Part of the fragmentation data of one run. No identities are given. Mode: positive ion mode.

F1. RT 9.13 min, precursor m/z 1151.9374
m/z;I
158.961;0.443
174.934;0.237
200.945;0.253
226.950;1.000
242.919;0.397
265.961;0.371
270.977;0.247
294.937;0.319
355.065;0.294
356.076;0.268
363.925;0.216
371.098;0.381
401.945;0.222
404.911;0.206
474.940;0.222
537.388;0.402
538.865;0.201
583.895;0.299
681.367;0.263
742.920;0.232
776.773;0.222
1105.808;0.232

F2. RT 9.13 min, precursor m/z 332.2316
m/z;I
109.102;0.980
151.121;1.000
187.081;0.680
240.269;0.780
290.188;0.920
295.340;1.000
301.229;0.880
304.186;0.480
316.184;0.540
332.230;0.340

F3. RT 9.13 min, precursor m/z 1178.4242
m/z;I
97.956;0.189
158.964;0.645
226.949;1.000
227.960;0.193
294.965;0.193
362.752;0.180
362.923;0.373
430.909;0.645
472.921;0.202
498.901;0.421
499.918;0.193
537.395;0.307
537.411;0.417
539.373;0.215
542.868;0.184
702.853;0.171
704.888;0.175
770.864;0.320
883.343;0.202
906.855;0.224
922.779;0.180
962.323;0.197

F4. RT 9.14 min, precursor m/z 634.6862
m/z;I
156.101;0.109
158.931;0.160
158.966;0.833
196.973;0.129
206.796;0.114
216.929;0.129
226.951;1.000
228.948;0.129
243.945;0.104
283.261;0.129
311.301;0.150
317.168;0.122
342.863;0.107
362.927;0.157
366.906;0.107
399.204;0.107
511.586;0.175
523.348;0.109
565.190;0.104
598.397;0.107
599.390;0.124
632.372;0.104

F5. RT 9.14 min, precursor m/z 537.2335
m/z;I
116.052;0.453
129.984;0.430
158.961;0.721
172.123;0.360
177.131;0.535
200.945;0.407
215.033;0.465
226.952;1.000
252.986;0.500
253.100;0.372
271.136;0.546
350.877;0.407
366.908;0.512
369.202;0.442
389.859;0.582
399.292;0.372
413.288;0.442
459.253;0.604
503.274;0.407
513.601;0.546
513.952;0.419
534.317;0.546

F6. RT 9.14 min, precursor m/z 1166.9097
m/z;I
108.120;0.326
158.966;0.378
226.951;1.000
286.949;0.274
296.165;0.407
362.922;0.267
363.929;0.333
405.283;0.341
420.901;0.348
485.209;0.333
537.383;0.274
556.804;0.289
566.852;0.400
582.803;0.267
648.478;0.267
689.188;0.356
702.850;0.281
754.154;0.289
758.500;0.326
1042.812;0.289
1129.663;0.326
1163.968;0.289

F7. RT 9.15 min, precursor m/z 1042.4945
m/z;I
134.999;0.154
158.962;0.431
225.899;0.104
226.950;1.000
242.923;0.104
244.922;0.129
265.976;0.124
268.285;0.115
294.917;0.148
297.891;0.132
356.213;0.107
362.921;0.360
430.909;0.365
437.188;0.148
492.907;0.126
498.909;0.181
537.405;0.126
566.884;0.151
634.867;0.157
637.869;0.132
838.608;0.113
999.504;0.137

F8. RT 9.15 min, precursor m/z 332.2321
m/z;I
129.992;0.233
171.106;0.184
228.070;0.203
238.167;0.276
240.265;1.000
241.239;0.080
289.145;0.294

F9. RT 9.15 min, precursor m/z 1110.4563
m/z;I
158.965;0.250
225.053;0.194
226.952;1.000
227.010;0.245
242.925;0.204
294.942;0.569
311.147;0.176
331.066;0.199
362.927;0.523
384.896;0.204
429.103;0.190
430.916;0.472
431.920;0.194
445.883;0.218
498.909;0.227
508.880;0.204
537.385;0.227
566.899;0.282
572.290;0.181
634.870;0.273
835.021;0.213
906.816;0.185

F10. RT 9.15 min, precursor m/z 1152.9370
m/z;I
158.971;0.318
174.934;0.304
223.063;0.356
226.881;0.311
226.952;0.889
227.127;0.326
242.928;0.282
265.259;0.289
285.012;0.311
352.896;0.296
356.082;0.356
357.071;0.282
362.926;0.289
371.086;0.385
377.981;0.326
404.891;0.296
427.900;0.311
634.864;0.348
785.546;0.422
873.828;0.326
1149.678;0.289
1151.281;1.000

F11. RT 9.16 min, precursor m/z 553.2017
m/z;I
145.964;0.376
158.969;0.441
172.095;0.387
216.917;0.269
293.159;0.538
296.323;0.355
298.341;0.409
308.960;0.204
311.298;0.312
313.179;0.409
316.864;0.376
320.890;0.194
427.204;0.301
453.106;0.365
504.333;0.290
519.322;0.387
528.300;0.452
531.686;0.398
550.332;0.409
550.624;1.000
551.365;0.365
551.616;0.344

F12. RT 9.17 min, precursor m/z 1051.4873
m/z;I
226.943;0.329
228.948;0.099
378.912;0.118
381.059;0.078
430.908;0.076
435.293;0.076
440.152;0.078
440.937;0.072
442.873;0.076
460.414;0.078
498.908;0.123
535.368;0.078
536.096;0.107
536.175;0.076
537.309;0.081
537.393;1.000
538.398;0.843
539.398;0.239
540.385;0.072
573.138;0.076
651.873;0.072
693.861;0.081

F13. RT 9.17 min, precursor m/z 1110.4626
m/z;I
158.953;0.211
184.898;0.246
221.100;0.259
226.949;1.000
227.019;0.246
228.966;0.206
239.092;0.202
362.922;0.487
370.879;0.193
371.182;0.215
396.715;0.184
403.147;0.202
429.103;0.215
430.905;0.355
430.916;0.268
430.928;0.658
444.195;0.193
498.901;0.816
566.891;0.276
599.541;0.197
669.569;0.246
702.853;0.219

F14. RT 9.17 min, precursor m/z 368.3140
m/z;I
115.139;0.481
154.200;0.846
158.821;0.654
166.080;0.789
197.051;1.000
226.947;0.865
230.858;0.096
260.824;0.308
271.313;0.923
283.259;0.827
324.324;0.461
325.333;0.615
336.181;0.885
351.171;0.692

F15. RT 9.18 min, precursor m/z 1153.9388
m/z;I
158.964;0.326
242.926;0.268
298.093;0.239
341.023;0.261
346.014;0.297
362.926;0.326
436.851;0.319
439.167;0.341
442.209;0.239
447.906;0.304
498.873;0.261
537.392;0.297
538.403;0.275
566.882;0.261
608.095;0.254
685.441;0.304
752.717;0.290
838.850;0.355
854.835;0.275
945.077;0.275
1151.288;0.413
1152.274;1.000

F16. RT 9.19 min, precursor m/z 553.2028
m/z;I
133.087;0.249
162.941;0.237
201.112;0.243
209.014;0.195
216.917;0.219
228.912;0.219
258.054;0.195
313.186;0.243
371.244;0.260
375.192;0.284
400.693;0.207
449.234;0.219
462.757;0.219
526.824;0.207
527.957;0.260
528.273;0.213
530.347;0.284
550.627;0.491
551.313;0.219
551.379;0.302
551.411;0.278
551.636;1.000

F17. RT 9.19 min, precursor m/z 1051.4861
m/z;I
133.988;0.064
158.966;0.059
197.938;0.074
226.951;0.110
265.969;0.056
306.889;0.077
310.926;0.056
399.379;0.056
403.127;0.062
412.859;0.061
430.915;0.059
442.870;0.085
463.833;0.061
479.122;0.085
498.907;0.074
507.144;0.056
537.396;1.000
538.397;0.489
539.396;0.193
540.389;0.097
540.442;0.067
700.225;0.079

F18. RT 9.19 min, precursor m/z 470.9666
m/z;I
116.054;0.421
117.052;0.413
130.988;0.206
147.092;0.206
172.114;1.000
173.109;0.246
184.888;0.230
200.863;0.175
226.959;0.254
256.190;0.349
289.026;0.310
296.011;0.190

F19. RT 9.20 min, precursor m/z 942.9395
m/z;I
158.959;0.818
226.949;1.000
268.856;0.364
362.927;0.521
363.929;0.273
371.148;0.306
375.917;0.388
404.939;0.331
428.192;0.273
472.813;0.347
487.909;0.347
504.293;0.289
532.899;0.355
537.134;0.298
538.431;0.298
565.876;0.306
566.885;0.331
629.467;0.273
692.641;0.273
758.785;0.331
885.617;0.281
918.957;0.455

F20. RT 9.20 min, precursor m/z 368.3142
m/z;I
205.864;0.566
239.126;0.736
242.192;0.887
288.327;0.208
290.005;1.000
323.953;0.981
324.172;0.642
324.317;0.623
348.220;0.396

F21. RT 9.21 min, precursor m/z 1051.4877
m/z;I
175.912;0.065
226.948;0.327
226.980;0.064
283.263;0.065
352.902;0.076
362.935;0.104
429.169;0.092
430.915;0.068
457.826;0.068
466.937;0.068
470.319;0.068
498.904;0.073
500.208;0.073
504.942;0.082
537.393;1.000
538.396;0.594
539.392;0.191
566.914;0.075
575.161;0.092
595.353;0.072
640.808;0.065
708.825;0.067

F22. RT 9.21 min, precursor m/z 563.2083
m/z;I
153.997;0.439
154.029;0.346
158.963;1.000
224.066;0.421
226.953;0.355
267.266;0.318
271.165;0.477
281.288;0.495
282.286;0.374
289.900;0.327
310.870;0.215
332.194;0.159
391.011;0.234
454.935;0.243
461.222;0.327
512.605;0.458
519.250;0.280
543.305;0.467
543.384;0.196
557.307;0.411
561.368;0.299
561.416;0.421

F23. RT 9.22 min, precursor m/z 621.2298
m/z;I
158.965;0.646
171.065;0.430
216.088;0.468
216.920;0.620
226.957;1.000
240.955;0.393
242.967;0.532
260.885;0.671
280.903;0.393
435.210;0.481
437.700;0.494
463.284;0.430
486.846;0.456
551.416;0.507
572.314;0.607
577.330;0.507
590.178;0.468
596.291;0.519
601.312;0.557
601.672;0.507
618.464;0.418
619.421;0.456

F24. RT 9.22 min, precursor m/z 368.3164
m/z;I
114.099;0.639
132.991;0.472
184.991;0.500
281.798;0.139
282.282;0.222
324.326;1.000

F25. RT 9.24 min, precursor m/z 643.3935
m/z;I
118.998;0.369
121.014;1.000
123.013;0.398
137.012;0.854
153.001;0.476
155.016;0.417
172.008;0.437
173.012;0.379
195.097;0.515
250.177;0.350
262.892;0.573
283.263;0.485
306.906;0.437
311.308;0.388
346.795;0.408
389.285;0.437
391.279;0.408
391.310;0.495
392.295;0.417
396.901;0.359
601.668;0.427
641.271;0.437

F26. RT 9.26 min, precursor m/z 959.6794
m/z;I
145.964;0.254
158.962;0.683
200.108;0.278
226.955;1.000
227.943;0.310
242.926;0.357
268.843;0.357
282.831;0.357
306.899;0.254
352.904;0.405
394.905;0.246
405.852;0.270
468.805;0.413
480.835;0.286
510.061;0.357
524.823;0.278
537.402;0.389
592.839;0.373
617.846;0.262
699.250;0.294
732.788;0.349
733.133;0.286

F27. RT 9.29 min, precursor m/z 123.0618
m/z;I
106.065;0.409
107.072;1.000
120.075;0.283

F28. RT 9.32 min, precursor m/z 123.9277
m/z;I
106.065;0.570
107.073;1.000
108.076;0.548

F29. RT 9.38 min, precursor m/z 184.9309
m/z;I
97.969;0.342
98.965;1.000
100.933;0.421
101.946;0.456
101.965;0.290
114.955;0.096
116.971;0.772
118.943;0.386
118.971;0.386
121.964;0.246
128.961;0.351
134.960;0.281
135.979;0.500
170.088;0.395
182.095;0.149

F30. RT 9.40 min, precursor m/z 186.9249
m/z;I
98.959;1.000
99.133;0.190
99.965;0.272
100.953;0.379
104.058;0.251
111.012;0.210
116.970;0.580
117.006;0.241
118.924;0.190
118.939;0.154
118.967;0.405
119.979;0.231
120.973;0.185
126.962;0.164
128.963;0.580
132.942;0.190
132.965;0.205
134.981;0.149
148.963;0.231
159.097;0.328
173.099;0.236
173.117;0.190

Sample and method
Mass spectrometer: maXis
Preparation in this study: Compounds diluted from 10 mM DMSO stock to 10 µM in methanol; Kinetex C18 column, 7 min water-acetonitrile gradient with 0.1% formic acid; maXis qTOF, positive ESI, data-dependent MS/MS.
Method: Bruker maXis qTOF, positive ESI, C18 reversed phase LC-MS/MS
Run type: standard
Dataset: NIH Natural Products Library
